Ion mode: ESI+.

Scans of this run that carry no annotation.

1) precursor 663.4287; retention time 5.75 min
```text
<137.0611, 4>
<151.0746, 2>
<203.1069, 6>
<307.0994, 2>
<327.1629, 4>
<339.1204, 5>
<340.1300, 36>
<341.1304, 11>
<605.4344, 4>
<606.4189, 2>
<622.0225, 5>
<663.4277, 100>
```

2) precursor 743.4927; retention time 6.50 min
```text
<709.1639, 2>
<743.4912, 100>
```

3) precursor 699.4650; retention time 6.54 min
```text
<574.5941, 3>
<699.4660, 100>
```

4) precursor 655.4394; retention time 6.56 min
```text
<653.3670, 6>
<655.4407, 100>
```

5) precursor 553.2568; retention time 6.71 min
```text
<142.9391, 4>
<298.3496, 7>
<550.6273, 100>
<551.6331, 53>
<553.2545, 59>
```

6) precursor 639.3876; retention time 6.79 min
```text
<123.0423, 3>
<147.1158, 4>
<283.2613, 3>
<284.2697, 2>
<295.2264, 4>
<297.2440, 5>
<311.2923, 4>
<337.0245, 19>
<338.0275, 3>
<357.1581, 2>
<365.1394, 10>
<366.1421, 5>
<393.0881, 17>
<394.0884, 4>
<469.1121, 10>
<525.1779, 32>
<526.1830, 11>
<581.2419, 77>
<582.2504, 26>
<637.3065, 33>
<639.3859, 100>
```

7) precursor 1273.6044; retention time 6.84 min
```text
<525.1788, 4>
<581.2430, 42>
<582.2453, 11>
<583.2471, 2>
<637.3076, 100>
<638.3070, 37>
<639.3090, 6>
<659.2905, 6>
<660.2867, 4>
```

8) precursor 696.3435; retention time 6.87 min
```text
<184.8908, 5>
<283.2703, 7>
<339.2826, 5>
<525.1805, 6>
<581.2411, 16>
<637.3101, 16>
<659.2909, 100>
<660.2885, 23>
<693.4345, 5>
<694.4436, 44>
```

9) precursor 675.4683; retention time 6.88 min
```text
<419.2237, 3>
<525.1821, 2>
<581.2461, 8>
<582.2460, 4>
<637.3052, 8>
<672.4313, 18>
<672.9401, 9>
<673.4395, 7>
<673.9448, 3>
<675.4666, 100>
```

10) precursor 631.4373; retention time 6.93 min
```text
<80.9520, 5>
<313.2111, 8>
<331.2134, 8>
<628.4095, 65>
<628.9122, 59>
<629.4074, 17>
<629.9137, 13>
<631.4369, 100>
```

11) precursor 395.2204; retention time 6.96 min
```text
<98.9610, 17>
<116.9818, 27>
<130.9991, 19>
<142.9997, 25>
<145.0153, 22>
<152.9952, 25>
<153.0200, 19>
<156.9792, 27>
<157.0180, 19>
<158.9722, 19>
<158.9944, 56>
<160.9904, 23>
<167.0121, 24>
<167.0369, 19>
<169.0320, 17>
<170.9944, 47>
<173.0107, 63>
<174.9900, 100>
<176.9864, 21>
<177.0054, 22>
<181.0517, 18>
<184.9849, 56>
<185.0098, 38>
<186.9813, 15>
<187.0239, 25>
<189.0056, 65>
<190.0094, 15>
<191.0017, 23>
<195.0703, 19>
<199.0020, 19>
<199.0261, 28>
<209.0831, 21>
<213.0405, 17>
<313.1670, 37>
<315.1634, 14>
<331.1772, 34>
```

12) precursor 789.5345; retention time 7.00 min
```text
<309.2805, 2>
<789.5347, 100>
```

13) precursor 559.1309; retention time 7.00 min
```text
<184.8917, 3>
<223.0688, 3>
<225.0437, 4>
<301.2093, 3>
<355.0715, 2>
<357.0679, 3>
<357.1506, 2>
<557.3725, 2>
<559.1314, 100>
```

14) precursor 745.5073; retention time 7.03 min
```text
<80.9484, 4>
<745.5068, 100>
```

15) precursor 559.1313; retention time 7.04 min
```text
<368.2239, 6>
<559.1288, 100>
```

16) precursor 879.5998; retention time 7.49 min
```text
<607.2811, 5>
<877.5912, 5>
<879.6028, 100>
```

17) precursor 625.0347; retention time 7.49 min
```text
<393.9706, 2>
<475.9945, 2>
<477.9888, 5>
<540.0067, 11>
<558.0170, 4>
<622.0289, 100>
<623.0321, 18>
```

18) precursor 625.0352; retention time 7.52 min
```text
<393.9706, 2>
<455.9876, 2>
<475.9931, 2>
<477.9903, 4>
<540.0060, 11>
<558.0170, 4>
<622.0287, 100>
<623.0317, 17>
```

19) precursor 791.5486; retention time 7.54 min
```text
<791.5482, 100>
```

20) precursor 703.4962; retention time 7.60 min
```text
<700.6193, 2>
<703.4963, 100>
```

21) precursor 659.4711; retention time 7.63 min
```text
<136.0635, 5>
<313.2942, 2>
<439.2033, 4>
<495.2683, 11>
<551.3265, 6>
<552.3339, 3>
<607.3951, 3>
<659.4702, 100>
```

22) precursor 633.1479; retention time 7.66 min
```text
<223.0633, 2>
<224.0633, 1>
<225.0562, 2>
<266.9998, 1>
<268.0017, 1>
<268.9968, 1>
<281.0455, 1>
<282.0521, 1>
<283.0540, 1>
<285.0093, 1>
<299.0629, 2>
<300.0631, 1>
<301.0608, 1>
<329.2441, 1>
<341.0190, 1>
<343.0194, 2>
<344.0144, 1>
<355.0703, 4>
<356.0712, 2>
<357.0694, 6>
<358.0687, 2>
<361.0228, 1>
<371.0978, 1>
<373.0989, 1>
<631.4430, 1>
<631.4843, 1>
<633.1498, 100>
```

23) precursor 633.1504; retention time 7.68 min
```text
<73.0461, 1>
<223.0656, 3>
<224.0673, 1>
<225.0471, 1>
<226.0450, 2>
<227.0431, 1>
<266.9950, 1>
<268.0005, 1>
<268.9907, 1>
<281.0560, 2>
<285.0105, 1>
<286.0155, 1>
<287.0047, 1>
<301.0648, 1>
<342.0223, 1>
<343.0144, 1>
<355.0717, 4>
<356.0700, 4>
<357.0681, 5>
<358.0680, 2>
<360.0483, 1>
<361.0281, 2>
<371.1059, 1>
<373.1011, 1>
<430.0945, 1>
<631.3457, 1>
<633.1505, 100>
```

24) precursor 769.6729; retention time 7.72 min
```text
<178.9999, 28>
<179.9982, 5>
<180.9777, 7>
<182.9827, 5>
<194.9967, 20>
<195.9936, 12>
<197.0114, 22>
<198.9935, 7>
<210.9918, 9>
<213.0040, 10>
<214.9867, 11>
<229.0004, 12>
<230.9991, 6>
<249.0815, 8>
<267.0902, 11>
<281.1018, 8>
<417.2636, 6>
<435.2823, 6>
<769.6751, 100>
```

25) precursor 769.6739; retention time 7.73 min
```text
<164.9832, 6>
<179.0014, 28>
<180.9833, 11>
<194.9956, 23>
<195.9968, 5>
<196.9792, 5>
<197.0116, 21>
<198.0139, 8>
<198.9882, 5>
<210.9901, 7>
<213.0068, 22>
<214.9877, 8>
<229.0028, 18>
<230.0081, 5>
<249.0811, 6>
<265.0763, 4>
<267.0847, 5>
<281.1062, 8>
<283.0951, 5>
<357.2816, 7>
<371.1610, 7>
<417.2648, 5>
<435.2749, 7>
<436.2768, 7>
<449.2887, 6>
<466.2932, 4>
<467.3040, 5>
<769.6761, 100>
```

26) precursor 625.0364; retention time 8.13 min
```text
<393.9712, 2>
<455.9878, 2>
<475.9933, 2>
<477.9906, 4>
<540.0066, 11>
<558.0166, 4>
<622.0289, 100>
<623.0318, 17>
```

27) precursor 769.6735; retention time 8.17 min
```text
<164.9846, 13>
<165.9856, 2>
<179.0017, 39>
<180.0020, 6>
<180.9804, 5>
<182.9783, 3>
<194.9951, 16>
<195.9951, 7>
<196.9757, 4>
<197.0109, 14>
<198.9872, 6>
<210.9927, 7>
<211.9883, 3>
<213.0039, 15>
<214.9900, 3>
<215.0104, 3>
<229.0045, 10>
<230.0026, 2>
<231.0155, 4>
<247.0174, 5>
<249.0778, 5>
<263.0938, 5>
<265.0738, 3>
<267.0956, 3>
<281.1041, 7>
<282.1033, 2>
<417.2716, 2>
<435.2754, 10>
<436.2808, 3>
<449.2907, 3>
<559.5199, 2>
<769.6736, 100>
```

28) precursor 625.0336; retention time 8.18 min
```text
<393.9710, 3>
<455.9872, 2>
<475.9955, 2>
<477.9892, 4>
<540.0073, 12>
<558.0157, 4>
<622.0290, 100>
<623.0319, 17>
```

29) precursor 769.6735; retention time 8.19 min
```text
<164.9846, 13>
<179.0013, 34>
<180.0020, 4>
<180.9796, 12>
<181.9808, 2>
<182.9973, 2>
<194.9964, 35>
<195.9988, 6>
<196.9741, 4>
<197.0111, 15>
<198.0057, 2>
<198.9886, 5>
<210.9904, 13>
<213.0068, 16>
<214.9854, 7>
<229.0009, 16>
<230.0013, 4>
<230.9944, 3>
<247.0086, 4>
<249.0825, 2>
<263.1006, 3>
<267.0867, 5>
<281.1046, 5>
<283.0824, 2>
<284.0880, 2>
<435.2817, 8>
<436.2803, 4>
<449.2936, 4>
<450.2927, 2>
<766.5049, 2>
<769.6732, 100>
```

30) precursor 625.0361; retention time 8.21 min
```text
<393.9703, 2>
<455.9878, 2>
<475.9934, 2>
<477.9890, 4>
<540.0065, 11>
<558.0179, 4>
<622.0290, 100>
<623.0317, 18>
```

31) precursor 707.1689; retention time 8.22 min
```text
<73.0467, 1>
<80.9481, 1>
<184.8909, 2>
<223.0644, 2>
<224.0691, 3>
<225.0564, 1>
<244.8440, 1>
<266.9982, 2>
<286.0114, 1>
<287.0063, 1>
<301.0622, 3>
<303.0590, 1>
<355.0705, 5>
<356.0686, 2>
<357.0677, 6>
<358.0773, 1>
<373.1022, 3>
<431.0871, 2>
<432.0938, 1>
<705.4825, 1>
<707.1680, 100>
```

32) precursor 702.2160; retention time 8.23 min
```text
<73.0465, 14>
<149.0443, 15>
<207.0348, 6>
<223.0633, 63>
<224.0632, 8>
<225.0395, 10>
<266.9995, 11>
<267.9985, 6>
<268.9891, 6>
<281.0506, 30>
<282.0493, 7>
<283.0516, 7>
<285.0108, 30>
<286.0069, 7>
<297.0797, 17>
<299.0632, 38>
<301.0586, 6>
<341.0166, 25>
<342.0200, 11>
<343.0226, 6>
<355.0693, 100>
<356.0703, 34>
<357.0699, 22>
<359.0291, 37>
<360.0269, 12>
<361.0271, 6>
<371.1006, 32>
<372.1042, 11>
<373.0905, 7>
<429.0887, 25>
<430.0893, 7>
<431.0928, 7>
<445.1249, 9>
<446.1245, 6>
<699.5980, 17>
<700.5958, 12>
```

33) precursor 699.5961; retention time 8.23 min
```text
<91.0561, 6>
<149.0433, 9>
<167.0579, 6>
<171.0993, 4>
<179.0012, 5>
<207.0299, 5>
<209.0111, 5>
<221.0839, 4>
<223.0643, 41>
<225.0453, 14>
<226.0436, 7>
<227.0203, 4>
<267.0005, 18>
<281.0537, 22>
<282.0519, 5>
<285.0114, 21>
<287.0109, 5>
<297.0846, 12>
<299.0612, 44>
<301.0614, 5>
<311.2906, 6>
<341.0185, 16>
<342.0192, 6>
<355.0705, 100>
<356.0727, 34>
<357.0699, 9>
<359.0297, 34>
<360.0264, 8>
<361.0281, 6>
<371.1012, 34>
<372.1021, 6>
<373.0972, 6>
<429.0859, 20>
<445.1158, 6>
<696.5208, 11>
<699.5951, 17>
```

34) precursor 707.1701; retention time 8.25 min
```text
<73.0473, 1>
<223.0635, 2>
<224.0647, 2>
<225.0585, 1>
<227.0503, 1>
<267.0046, 1>
<267.9994, 1>
<281.0546, 1>
<282.0523, 1>
<283.0474, 1>
<285.0073, 1>
<286.0156, 1>
<288.0103, 1>
<298.0799, 1>
<299.0619, 3>
<300.0656, 1>
<301.0612, 2>
<341.0174, 1>
<343.0178, 1>
<344.0182, 1>
<355.0686, 3>
<356.0693, 4>
<357.0695, 8>
<358.0667, 2>
<359.0252, 1>
<359.0618, 1>
<360.0281, 1>
<361.0280, 1>
<371.0999, 1>
<372.1012, 1>
<373.1044, 1>
<430.0895, 1>
<431.0863, 1>
<447.1152, 1>
<705.5139, 1>
<707.1687, 100>
```

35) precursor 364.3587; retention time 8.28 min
```text
<80.9488, 6>
<81.0360, 3>
<81.0695, 4>
<96.0811, 6>
<97.0985, 4>
<98.0599, 3>
<140.1054, 4>
<210.1847, 3>
<308.2961, 12>
<309.2959, 4>
<364.3575, 100>
```

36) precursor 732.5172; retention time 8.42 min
```text
<184.0719, 3>
<732.5168, 100>
```

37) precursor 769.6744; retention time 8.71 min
```text
<164.9843, 12>
<165.9869, 4>
<179.0013, 42>
<180.0033, 7>
<180.9825, 13>
<182.9777, 2>
<194.9965, 28>
<195.9983, 5>
<196.9772, 6>
<197.0113, 21>
<198.0041, 2>
<198.9892, 8>
<210.9905, 12>
<213.0054, 11>
<214.0054, 4>
<214.9867, 7>
<217.0034, 2>
<229.0015, 19>
<230.0020, 3>
<230.9961, 2>
<233.0002, 2>
<247.0147, 3>
<249.0808, 6>
<263.0935, 4>
<265.0723, 2>
<267.0945, 5>
<268.0894, 2>
<281.1065, 6>
<283.0834, 2>
<417.2665, 3>
<435.2803, 8>
<436.2783, 4>
<437.2859, 3>
<449.2908, 5>
<451.2784, 2>
<769.6739, 100>
```

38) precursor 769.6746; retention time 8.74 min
```text
<164.9857, 21>
<165.9821, 4>
<179.0016, 45>
<180.0008, 6>
<180.9796, 12>
<181.9786, 3>
<182.9913, 2>
<194.9962, 32>
<195.9963, 8>
<196.9807, 8>
<197.0112, 19>
<198.0107, 2>
<198.9913, 7>
<210.9913, 11>
<211.9916, 2>
<213.0062, 18>
<214.0040, 3>
<214.9885, 6>
<229.0022, 22>
<229.9995, 4>
<230.9992, 3>
<247.0109, 3>
<249.0836, 4>
<264.0918, 3>
<265.0753, 6>
<267.0894, 7>
<281.1075, 4>
<283.0859, 3>
<297.1031, 2>
<417.2682, 4>
<431.2803, 2>
<435.2730, 7>
<436.2788, 4>
<449.2963, 6>
<519.3734, 2>
<769.6760, 100>
```

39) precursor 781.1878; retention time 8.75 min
```text
<149.0448, 2>
<207.0331, 2>
<223.0640, 9>
<224.0667, 2>
<225.0582, 2>
<266.9975, 3>
<268.0012, 2>
<281.0508, 3>
<282.0519, 3>
<285.0116, 3>
<287.0042, 2>
<297.0863, 2>
<298.0842, 2>
<299.0645, 4>
<300.0631, 5>
<301.0603, 4>
<341.0175, 2>
<342.0203, 1>
<343.0126, 2>
<355.0698, 13>
<356.0717, 9>
<357.0683, 12>
<358.0715, 5>
<359.0278, 4>
<360.0278, 2>
<361.0298, 4>
<371.0995, 3>
<372.1029, 3>
<373.0973, 3>
<374.0998, 3>
<429.0905, 3>
<430.0903, 2>
<431.0870, 2>
<432.0872, 2>
<447.1156, 2>
<781.1889, 100>
```

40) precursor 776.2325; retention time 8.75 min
```text
<73.0471, 6>
<149.0436, 4>
<223.0642, 29>
<224.0636, 7>
<225.0456, 8>
<267.0012, 9>
<281.0506, 21>
<282.0530, 7>
<283.0515, 4>
<285.0099, 19>
<286.0110, 5>
<287.0094, 4>
<297.0837, 8>
<298.0842, 4>
<299.0618, 40>
<300.0628, 9>
<341.0188, 19>
<342.0165, 8>
<355.0702, 100>
<356.0693, 36>
<357.0688, 23>
<358.0670, 5>
<359.0290, 29>
<360.0284, 11>
<361.0284, 5>
<371.1004, 33>
<372.1019, 15>
<373.0956, 9>
<415.0374, 5>
<429.0899, 23>
<430.0868, 9>
<431.0867, 6>
<445.1213, 10>
<446.1176, 5>
<503.1051, 5>
<772.6780, 4>
```
